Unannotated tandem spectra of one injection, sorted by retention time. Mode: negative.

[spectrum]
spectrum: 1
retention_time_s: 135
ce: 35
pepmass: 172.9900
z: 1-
#1 79.9558, 16
#2 93.0331, 100
#3 154.9461, 12
#4 172.9900, 65

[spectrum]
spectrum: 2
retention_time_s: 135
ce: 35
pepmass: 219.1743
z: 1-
#1 128.0701, 1
#2 219.1745, 100

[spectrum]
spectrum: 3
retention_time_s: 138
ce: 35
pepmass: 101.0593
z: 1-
#1 57.0332, 100
#2 59.0124, 8
#3 59.0488, 28
#4 60.0076, 18

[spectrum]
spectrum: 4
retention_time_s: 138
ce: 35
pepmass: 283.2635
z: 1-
#1 283.1376, 1
#2 283.1968, 1
#3 283.2634, 100
#4 283.3143, 1

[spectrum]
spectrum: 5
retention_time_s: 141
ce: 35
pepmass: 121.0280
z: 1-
#1 76.8770, 1
#2 93.0330, 8
#3 94.0051, 1
#4 108.0200, 2
#5 121.0280, 100

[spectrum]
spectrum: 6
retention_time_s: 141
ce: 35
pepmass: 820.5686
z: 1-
#1 78.9575, 21
#2 124.9995, 50
#3 152.9945, 10
#4 163.0152, 7
#5 179.0102, 8
#6 253.2164, 5
#7 255.2321, 89
#8 281.2478, 100

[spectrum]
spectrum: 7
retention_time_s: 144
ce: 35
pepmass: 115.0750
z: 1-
#1 68.9941, 2
#2 71.0124, 17
#3 71.0488, 3
#4 87.9752, 1
#5 97.0280, 1
#6 115.0750, 100

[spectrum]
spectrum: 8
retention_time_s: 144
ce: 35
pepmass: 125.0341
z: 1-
#1 51.3470, 4
#2 81.0332, 8
#3 83.9900, 7
#4 91.2443, 11
#5 125.0341, 100

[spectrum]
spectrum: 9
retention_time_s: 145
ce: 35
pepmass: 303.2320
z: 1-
#1 59.9997, 44
#2 61.9868, 67
#3 88.9534, 51
#4 90.9776, 59
#5 110.0961, 52
#6 115.0751, 100
#7 253.8516, 66
#8 303.2296, 69

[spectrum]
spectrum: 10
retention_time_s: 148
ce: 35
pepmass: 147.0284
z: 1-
#1 85.9092, 30
#2 87.0077, 45
#3 147.0283, 100

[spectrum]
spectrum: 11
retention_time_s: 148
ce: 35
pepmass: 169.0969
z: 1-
#1 57.0332, 2
#2 71.0125, 4
#3 82.0284, 2
#4 97.9802, 2
#5 105.8739, 2
#6 109.0281, 2
#7 125.0956, 4
#8 169.0969, 100

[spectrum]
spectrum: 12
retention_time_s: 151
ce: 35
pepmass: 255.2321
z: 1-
#1 80.9733, 1
#2 255.2321, 100

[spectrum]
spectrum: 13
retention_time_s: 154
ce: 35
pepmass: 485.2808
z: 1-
#1 53.9185, 1
#2 53.9214, 5
#3 242.9820, 1
#4 469.2495, 1
#5 485.2809, 100

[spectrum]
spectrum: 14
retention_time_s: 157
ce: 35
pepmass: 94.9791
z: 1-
#1 76.9685, 100
#2 94.9791, 73

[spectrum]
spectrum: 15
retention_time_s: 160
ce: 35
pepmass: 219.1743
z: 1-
#1 219.0789, 1
#2 219.1164, 1
#3 219.1745, 100
#4 219.2186, 1
#5 219.2584, 1

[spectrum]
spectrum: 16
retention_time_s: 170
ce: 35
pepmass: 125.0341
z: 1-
#1 63.3336, 4
#2 70.9847, 4
#3 74.3914, 5
#4 81.6741, 5
#5 89.2088, 5
#6 90.3310, 5
#7 107.3858, 5
#8 125.0342, 100

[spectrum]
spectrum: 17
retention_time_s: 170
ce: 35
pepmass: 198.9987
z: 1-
#1 57.9742, 5
#2 58.9925, 20
#3 68.9943, 29
#4 128.9953, 100
#5 146.9861, 15
#6 181.1333, 52

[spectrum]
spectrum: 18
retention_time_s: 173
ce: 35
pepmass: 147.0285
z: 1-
#1 85.0279, 49
#2 87.0071, 67
#3 101.8911, 38
#4 147.0278, 100

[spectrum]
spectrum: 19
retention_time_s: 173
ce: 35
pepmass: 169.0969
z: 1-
#1 71.0122, 7
#2 96.9585, 5
#3 125.0954, 6
#4 150.9874, 9
#5 169.0969, 100

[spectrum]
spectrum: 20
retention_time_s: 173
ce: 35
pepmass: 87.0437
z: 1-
#1 51.8578, 2
#2 57.7110, 2
#3 62.1380, 2
#4 87.0437, 100

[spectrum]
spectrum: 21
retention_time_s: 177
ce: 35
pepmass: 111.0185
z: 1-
#1 75.7582, 3
#2 83.0123, 12
#3 86.2458, 3
#4 86.4282, 3
#5 91.2453, 4
#6 93.9950, 3
#7 95.4120, 3
#8 97.7663, 3
#9 107.6966, 3
#10 111.0186, 100

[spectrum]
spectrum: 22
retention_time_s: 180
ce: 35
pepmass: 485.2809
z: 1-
#1 53.9185, 1
#2 53.9214, 5
#3 485.2811, 100

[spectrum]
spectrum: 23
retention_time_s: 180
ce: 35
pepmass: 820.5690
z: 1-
#1 78.9575, 23
#2 124.9995, 46
#3 152.9947, 10
#4 163.0153, 7
#5 179.0104, 8
#6 253.2161, 5
#7 255.2322, 99
#8 281.2478, 100

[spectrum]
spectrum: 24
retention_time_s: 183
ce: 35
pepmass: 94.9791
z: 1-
#1 76.9685, 100
#2 94.9791, 61

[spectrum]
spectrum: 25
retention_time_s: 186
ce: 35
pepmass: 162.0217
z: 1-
#1 72.0441, 13
#2 84.0439, 100
#3 88.0389, 25
#4 122.1479, 17

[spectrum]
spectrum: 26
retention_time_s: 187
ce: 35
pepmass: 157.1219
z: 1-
#1 86.0596, 18
#2 90.9700, 12
#3 112.0391, 29
#4 113.0593, 11
#5 114.0541, 6
#6 116.0706, 4
#7 157.1220, 100

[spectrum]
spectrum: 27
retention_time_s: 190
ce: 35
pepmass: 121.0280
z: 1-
#1 63.9976, 1
#2 93.0330, 8
#3 119.1032, 2
#4 121.0281, 100

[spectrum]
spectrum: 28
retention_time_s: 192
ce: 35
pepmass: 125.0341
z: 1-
#1 55.0751, 17
#2 73.0853, 16
#3 116.0168, 20
#4 125.0339, 100

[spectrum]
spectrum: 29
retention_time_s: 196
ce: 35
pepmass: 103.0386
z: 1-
#1 57.0332, 45
#2 59.0125, 5
#3 60.0076, 7
#4 85.0281, 2
#5 101.0231, 2
#6 103.0386, 100

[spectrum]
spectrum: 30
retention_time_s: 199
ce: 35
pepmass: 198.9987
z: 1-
#1 58.9924, 20
#2 68.9943, 26
#3 128.9954, 100
#4 146.9860, 14
#5 181.1335, 15

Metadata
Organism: Mus musculus
Mass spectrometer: Thermo Q Exactive Orbitrap
This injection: health: normal pregnancy (euglycemic); time: embryonic day 15; genotype: wild type dam; treatment: 13C-glucose infusion of dam for 3 hours; material: fetal brain
Title: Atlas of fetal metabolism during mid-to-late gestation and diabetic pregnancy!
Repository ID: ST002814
